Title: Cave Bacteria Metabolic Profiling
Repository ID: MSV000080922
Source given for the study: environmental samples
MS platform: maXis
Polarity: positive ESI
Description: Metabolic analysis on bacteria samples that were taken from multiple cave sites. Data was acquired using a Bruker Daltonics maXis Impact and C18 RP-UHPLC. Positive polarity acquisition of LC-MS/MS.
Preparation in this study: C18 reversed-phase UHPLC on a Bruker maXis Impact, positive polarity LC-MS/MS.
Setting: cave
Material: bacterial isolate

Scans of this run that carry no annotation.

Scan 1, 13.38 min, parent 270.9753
78.926/140; 97.059/182; 115.961/999; 117.955/576; 118.962/151; 119.952/240; 133.973/166; 135.970/166; 145.099/161; 149.945/145; 150.098/188; 158.991/180; 177.119/140; 186.218/418; 228.144/153; 229.121/190; 229.953/166; 231.942/143; 233.173/159; 247.959/145; 260.985/143; 269.186/169

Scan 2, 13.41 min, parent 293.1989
115.960/999; 116.963/64; 117.956/517; 119.950/160; 126.969/89; 128.961/73; 133.969/179; 135.965/125; 136.973/72; 158.961/220; 163.145/72; 192.142/66; 211.939/109; 213.934/69; 221.992/66; 229.950/109; 231.944/65; 234.027/89; 234.876/69; 238.165/83; 254.961/77; 291.256/77

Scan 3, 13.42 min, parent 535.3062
140.059/146; 176.971/131; 183.089/140; 188.994/122; 246.885/129; 291.229/122; 299.093/142; 311.284/122; 315.179/173; 318.781/205; 327.221/205; 361.804/133; 363.794/133; 379.797/125; 381.250/140; 381.800/142; 395.074/127; 401.114/162; 426.781/208; 453.756/133; 533.303/142; 535.308/999

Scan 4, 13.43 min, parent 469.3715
113.071/39; 128.961/39; 153.021/38; 160.987/58; 171.989/43; 174.987/46; 199.022/90; 225.036/40; 239.051/40; 243.007/44; 249.944/45; 253.064/39; 269.070/45; 273.085/42; 289.056/37; 303.161/44; 333.133/39; 401.155/41; 402.027/39; 466.524/108; 467.532/78; 469.373/999

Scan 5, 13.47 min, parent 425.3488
128.984/97; 139.993/96; 157.024/63; 158.995/66; 167.036/83; 170.992/132; 173.009/86; 174.992/63; 176.984/111; 184.980/97; 185.006/112; 186.975/93; 188.999/138; 199.024/116; 200.987/63; 201.030/70; 209.015/69; 239.109/63; 256.087/78; 359.199/72; 423.184/88; 425.349/999

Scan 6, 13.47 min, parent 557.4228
90.974/85; 153.067/80; 206.949/130; 224.062/88; 233.080/93; 255.052/108; 255.091/99; 267.267/93; 288.057/111; 302.248/91; 307.255/94; 343.210/89; 375.240/88; 390.183/97; 418.168/89; 436.053/82; 450.229/85; 469.103/136; 499.395/94; 555.245/100; 555.458/107; 557.424/999

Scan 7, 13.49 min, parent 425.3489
102.126/79; 116.973/70; 128.968/70; 157.009/63; 159.013/85; 162.989/65; 170.995/91; 173.008/77; 174.989/91; 176.983/93; 185.037/82; 185.067/80; 187.005/70; 188.999/106; 191.003/68; 197.059/78; 198.997/147; 199.020/116; 217.034/66; 290.965/65; 301.212/64; 425.348/999

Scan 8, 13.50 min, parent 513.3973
123.058/65; 140.064/54; 141.087/63; 174.997/61; 176.064/66; 246.150/62; 256.263/117; 269.018/65; 283.255/95; 302.141/58; 318.781/57; 328.223/72; 336.793/52; 343.219/90; 363.134/65; 379.774/52; 391.103/59; 418.144/57; 420.305/53; 431.801/52; 467.370/56; 513.399/999

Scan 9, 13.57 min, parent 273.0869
107.968/134; 115.960/317; 117.956/999; 119.079/132; 123.079/148; 125.958/132; 133.929/153; 133.970/146; 135.968/259; 151.935/129; 161.970/136; 173.074/174; 176.113/160; 176.982/139; 186.101/148; 202.868/134; 210.082/134; 216.141/169; 225.074/146; 271.156/155; 271.205/289; 273.090/174

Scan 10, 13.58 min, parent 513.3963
115.087/88; 170.075/58; 193.046/57; 199.094/59; 233.067/66; 256.256/74; 257.258/117; 277.143/57; 283.258/124; 289.788/65; 301.194/58; 308.799/99; 328.222/162; 333.150/57; 343.183/60; 351.215/73; 401.811/61; 429.234/66; 447.310/57; 510.311/63; 510.506/78; 513.397/999

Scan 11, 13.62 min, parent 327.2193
115.960/155; 117.957/108; 126.963/101; 192.868/104; 204.848/156; 210.881/112; 215.882/189; 217.878/175; 220.862/129; 223.853/105; 228.890/144; 230.856/197; 233.890/295; 234.896/157; 235.887/212; 238.874/163; 240.867/92; 243.870/88; 254.901/81; 261.887/129; 325.201/191; 327.219/999

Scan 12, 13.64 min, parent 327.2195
115.960/214; 116.969/89; 187.872/66; 192.866/144; 210.882/104; 215.888/154; 220.862/194; 222.860/75; 230.861/121; 230.876/86; 230.883/70; 233.893/127; 235.886/139; 238.869/63; 242.866/85; 243.877/248; 251.898/76; 253.907/74; 261.890/101; 262.889/97; 325.203/217; 327.219/999

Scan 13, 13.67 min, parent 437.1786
116.969/109; 140.982/106; 157.081/120; 173.001/98; 175.009/98; 185.013/94; 205.008/98; 215.247/95; 217.039/103; 221.128/94; 229.071/89; 251.724/97; 262.210/100; 278.100/100; 301.128/91; 302.177/97; 313.158/141; 355.258/100; 371.233/98; 391.172/103; 435.155/92; 437.181/999

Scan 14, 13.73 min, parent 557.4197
102.123/75; 218.132/75; 221.143/66; 255.048/90; 256.251/62; 267.171/83; 274.172/66; 277.145/76; 296.167/64; 301.131/77; 319.203/64; 327.877/65; 329.235/63; 333.338/62; 343.219/84; 348.223/64; 355.247/63; 360.156/94; 392.296/72; 488.946/85; 555.246/67; 557.419/999

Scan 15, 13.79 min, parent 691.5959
233.070/49; 242.268/54; 281.234/44; 312.291/45; 327.208/44; 339.144/42; 344.218/49; 349.237/47; 351.175/42; 355.202/42; 363.131/46; 411.070/43; 426.133/47; 433.129/51; 434.164/50; 478.750/44; 511.147/48; 569.002/58; 688.653/47; 689.495/55; 689.571/59; 691.601/999

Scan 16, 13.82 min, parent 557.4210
103.053/99; 115.963/91; 181.988/89; 186.084/87; 203.034/100; 203.057/91; 215.052/92; 227.046/110; 253.041/84; 255.050/129; 263.167/89; 305.114/86; 327.215/100; 343.207/143; 348.179/97; 515.254/84; 515.917/102; 534.337/84; 555.190/170; 555.372/105; 555.569/87; 557.420/999

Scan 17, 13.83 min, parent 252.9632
53.071/56; 97.948/87; 100.955/90; 115.960/999; 116.964/85; 117.052/82; 117.955/403; 119.953/153; 125.953/95; 133.923/73; 135.962/141; 136.076/67; 140.977/70; 153.938/90; 157.088/50; 164.144/82; 178.139/64; 184.976/59; 191.106/50; 195.110/61; 239.134/76; 251.126/86

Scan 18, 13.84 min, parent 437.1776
88.110/135; 156.981/117; 167.042/93; 189.001/127; 190.990/128; 198.990/96; 199.029/89; 207.167/79; 209.002/85; 217.029/77; 247.206/76; 251.112/80; 262.135/97; 284.107/92; 287.090/96; 301.202/86; 303.111/102; 352.262/84; 379.263/90; 395.961/97; 435.309/134; 437.176/999

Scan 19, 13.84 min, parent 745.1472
162.006/69; 221.086/74; 267.176/87; 302.204/74; 343.203/101; 351.203/71; 367.107/74; 371.729/72; 373.220/93; 380.251/75; 417.215/89; 437.765/78; 466.274/73; 467.288/70; 487.291/107; 488.826/89; 496.821/79; 497.805/89; 525.823/119; 554.331/85; 733.493/81; 745.152/999

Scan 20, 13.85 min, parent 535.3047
135.076/106; 141.062/87; 185.035/81; 210.046/109; 223.070/105; 226.895/91; 233.065/84; 272.859/87; 283.240/94; 311.016/119; 333.126/84; 336.793/105; 343.203/96; 350.213/88; 394.459/90; 401.175/84; 409.173/88; 415.798/94; 420.085/90; 426.787/85; 533.386/154; 535.302/999

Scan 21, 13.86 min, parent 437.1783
99.852/71; 116.973/85; 140.065/71; 153.019/70; 155.005/68; 170.975/76; 174.982/82; 175.991/89; 184.976/77; 188.993/68; 192.996/68; 199.015/68; 230.123/68; 231.061/80; 242.280/118; 267.101/68; 277.128/73; 285.092/70; 326.201/76; 395.214/83; 435.312/90; 437.176/999

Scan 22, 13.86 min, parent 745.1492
157.097/62; 170.962/90; 244.157/79; 245.238/70; 302.190/65; 313.144/77; 351.718/69; 373.218/74; 378.227/63; 437.179/90; 467.792/101; 497.322/71; 506.357/64; 525.329/104; 564.356/75; 583.872/80; 591.319/66; 621.406/79; 670.423/67; 737.487/65; 743.510/71; 745.149/999

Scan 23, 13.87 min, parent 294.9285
98.958/84; 101.944/77; 115.961/999; 116.966/156; 117.956/545; 119.953/408; 125.091/90; 125.957/89; 133.972/195; 135.108/76; 135.966/141; 144.071/75; 152.990/82; 158.963/112; 163.104/85; 173.084/75; 211.939/179; 229.950/131; 247.958/188; 250.133/79; 252.140/86; 257.158/89

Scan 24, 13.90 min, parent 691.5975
191.893/56; 225.088/54; 245.911/61; 273.057/61; 291.190/59; 311.298/56; 327.153/58; 337.097/56; 353.353/48; 355.157/59; 358.148/54; 379.206/52; 395.155/73; 476.313/53; 553.364/47; 563.354/62; 575.149/53; 603.398/48; 620.500/49; 689.310/50; 689.492/60; 691.598/999

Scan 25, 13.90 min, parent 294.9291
98.958/94; 100.953/77; 102.125/62; 111.115/88; 115.960/999; 117.957/443; 117.981/114; 118.960/108; 119.949/281; 126.970/66; 128.965/74; 133.969/146; 135.968/96; 163.107/68; 175.907/77; 176.921/68; 211.937/138; 229.949/280; 249.957/85; 250.222/68; 260.115/76; 278.139/63

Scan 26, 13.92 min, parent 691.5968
184.882/56; 185.152/49; 215.025/57; 231.029/57; 242.984/53; 249.101/53; 269.097/55; 291.214/53; 314.201/71; 321.159/50; 325.082/51; 336.021/50; 343.215/71; 366.430/50; 374.237/61; 435.042/51; 437.176/55; 479.246/55; 498.197/55; 649.286/51; 688.450/53; 691.599/999

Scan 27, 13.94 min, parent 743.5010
87.043/479; 90.974/534; 176.133/513; 215.139/506; 313.680/540; 371.215/746; 373.217/534; 389.232/999; 409.256/746; 429.262/479; 438.271/684; 467.790/800; 468.287/486; 505.309/719; 525.338/630; 525.831/678; 583.362/493; 612.385/664; 679.428/890; 729.163/547; 737.481/705; 738.478/705

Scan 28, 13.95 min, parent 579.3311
158.968/102; 184.882/107; 193.148/112; 229.090/118; 231.994/92; 238.131/101; 241.959/99; 242.136/96; 244.999/92; 271.126/99; 282.268/99; 285.128/96; 301.135/106; 301.159/116; 308.991/99; 327.213/253; 337.203/97; 372.149/109; 373.227/227; 398.014/96; 438.183/99; 579.331/999

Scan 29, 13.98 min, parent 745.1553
142.969/45; 186.116/50; 244.163/48; 247.828/55; 314.203/47; 371.232/92; 379.719/48; 389.239/116; 408.143/48; 409.255/44; 429.267/62; 438.778/67; 447.278/68; 467.296/69; 496.318/74; 524.337/51; 525.338/114; 554.840/47; 584.849/44; 607.386/47; 679.433/54; 745.156/999

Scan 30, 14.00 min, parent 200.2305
96.936/146; 98.096/96; 107.046/124; 114.944/151; 116.136/96; 128.050/126; 132.947/127; 137.975/102; 139.116/133; 142.155/118; 155.060/107; 155.975/109; 156.172/144; 159.070/87; 159.090/85; 159.941/100; 170.090/100; 177.951/89; 183.087/115; 186.084/120; 198.180/92; 200.230/999
